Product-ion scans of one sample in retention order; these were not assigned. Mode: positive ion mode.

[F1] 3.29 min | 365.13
98.46  6; 119.95  10
124.02  11; 125.48  9
136.79  7; 197.00  7
244.10  7; 244.98  7
304.75  7; 320.96  7
337.05  8; 342.18  7
356.67  11; 364.96  9
365.14  100; 365.18  7
365.19  7; 365.20  10

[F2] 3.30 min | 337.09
84.23  15; 105.68  9
110.97  16; 135.05  11
147.04  5; 149.83  8
164.21  8; 211.55  21
250.89  14; 251.13  9
263.20  11; 276.11  8
295.58  15; 335.13  12
337.10  100; 337.32  10

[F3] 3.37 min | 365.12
178.63  14; 203.09  12
213.13  17; 220.17  10
223.37  14; 251.09  15
265.46  14; 279.49  12
287.85  17; 309.02  11
318.10  10; 330.07  16
331.27  12; 346.07  15
355.08  13; 364.95  14
365.13  100; 365.34  10

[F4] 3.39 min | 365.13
119.48  13; 137.66  12
151.04  10; 175.74  8
209.29  11; 213.89  8
222.17  12; 274.56  11
282.32  8; 290.98  14
301.13  6; 356.81  9
357.84  7; 362.23  5
363.22  9; 363.27  9
365.13  100

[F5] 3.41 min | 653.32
266.88  32; 279.03  31
289.88  32; 293.17  28
299.16  22; 337.11  22
369.01  27; 406.77  30
427.21  30; 450.90  29
474.01  28; 481.72  21
484.41  29; 509.51  29
558.74  25; 563.68  24
583.61  23; 653.34  100

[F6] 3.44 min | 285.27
109.06  36; 165.97  26
183.58  22; 235.88  21
244.99  34; 248.25  31
255.06  20; 265.16  10
283.15  34; 285.27  100

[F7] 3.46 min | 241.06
101.06  32; 122.85  41
137.59  26; 153.09  18
159.06  23; 159.96  27
174.00  27; 181.04  30
183.15  32; 197.01  40
198.94  32; 205.12  26
207.10  23; 207.15  29
239.08  27; 239.12  25
239.17  34; 241.07  100

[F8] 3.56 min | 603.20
108.33  11; 222.05  32
245.13  41; 267.27  17
321.21  34; 365.13  32
403.17  43; 405.90  26
409.14  30; 425.12  26
429.98  27; 444.04  22
509.64  16; 526.43  16
540.45  23; 557.16  20
575.10  25; 603.19  100

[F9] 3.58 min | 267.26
123.11  33; 165.16  30
181.08  23; 205.16  23
233.19  34; 236.09  34
249.14  26; 253.17  9
259.08  17; 264.06  26
265.07  25; 265.14  46
265.64  13; 267.00  15
267.08  19; 267.16  100
267.27  22; 267.46  13

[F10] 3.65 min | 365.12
105.97  12; 114.07  12
128.91  7; 145.05  12
209.27  5; 228.07  7
247.04  8; 255.13  9
304.76  8; 311.41  12
311.98  9; 324.10  11
324.27  9; 326.62  14
335.00  7; 341.23  7
361.66  6; 365.13  100

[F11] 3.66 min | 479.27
149.11  25; 209.22  31
226.23  25; 253.07  49
277.18  36; 300.17  22
314.50  23; 357.28  34
366.30  26; 420.53  44
426.25  32; 471.82  17
472.36  18; 477.13  22
477.17  37; 477.26  39
477.50  25; 479.29  100

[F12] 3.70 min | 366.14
140.32  42; 148.94  34
176.00  44; 213.05  43
213.75  43; 233.07  53
247.07  35; 257.74  39
259.30  38; 274.49  36
289.46  40; 309.00  43
309.08  39; 339.21  35
360.28  44; 364.25  46
365.94  50; 366.14  100

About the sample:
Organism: Homo sapiens
Mass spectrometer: maXis
Preparation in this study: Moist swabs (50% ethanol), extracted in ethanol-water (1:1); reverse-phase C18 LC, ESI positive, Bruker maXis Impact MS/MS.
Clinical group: healthy
Method: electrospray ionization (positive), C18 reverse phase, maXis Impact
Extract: ethanol-water (1:1)
Material: skin swab
Title: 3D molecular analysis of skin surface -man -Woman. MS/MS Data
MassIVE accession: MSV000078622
